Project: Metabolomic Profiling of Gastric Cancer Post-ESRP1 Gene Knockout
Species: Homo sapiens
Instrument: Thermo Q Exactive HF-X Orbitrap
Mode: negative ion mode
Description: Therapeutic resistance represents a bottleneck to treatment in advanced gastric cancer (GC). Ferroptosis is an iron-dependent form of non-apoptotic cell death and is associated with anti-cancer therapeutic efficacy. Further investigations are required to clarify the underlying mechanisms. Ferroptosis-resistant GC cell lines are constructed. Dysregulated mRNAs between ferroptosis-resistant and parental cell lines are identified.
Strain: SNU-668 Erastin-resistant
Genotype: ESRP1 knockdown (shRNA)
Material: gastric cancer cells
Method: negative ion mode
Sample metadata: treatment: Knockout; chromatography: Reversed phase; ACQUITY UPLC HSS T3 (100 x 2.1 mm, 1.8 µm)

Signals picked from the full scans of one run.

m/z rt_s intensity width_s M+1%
182.8959 364 3.0e5 9 -
355.1946 364 2.4e6 5 23
485.2370 364 1.2e6 2 -
446.2752 364 1.0e6 2 -
187.1333 364 8.7e5 2 -
208.7859 364 6.5e5 16 -
543.1956 364 6.2e5 3 -
185.8650 364 5.4e5 24 -
211.1334 364 5.3e5 3 -
275.1354 364 4.8e5 2 -
496.2825 364 4.3e5 2 -
160.8335 364 4.3e5 8 -
505.2259 364 4.2e5 2 -
545.1929 364 4.0e5 3 -
507.2234 364 3.8e5 2 -
457.3101 365 3.8e6 2 29
269.1311 365 3.1e6 3 14
527.2217 365 1.3e6 3 29
191.8543 365 9.8e5 23 -
410.2984 365 9.7e5 2 -
479.2924 365 7.7e5 3 -
474.3002 365 7.0e5 2 -
823.6167 365 6.5e5 2 -
587.1775 365 5.6e5 2 -
585.1800 365 5.2e5 2 -
197.7954 365 4.7e5 9 -
487.2343 365 4.5e5 2 -
195.7987 365 3.9e5 10 -
612.1993 365 3.3e5 2 -
343.2123 365 2.9e5 13 -
311.1320 365 1.8e6 3 -
315.2536 365 6.2e5 7 -
161.8748 365 6.0e5 10 -
253.2171 365 4.8e5 2 -
184.9335 365 3.0e5 4 -
143.8643 365 4.3e5 17 -
645.1361 365 3.6e5 3 -
788.4996 365 3.5e5 12 -
142.0500 365 3.5e5 21 -
603.1514 365 3.2e5 3 -
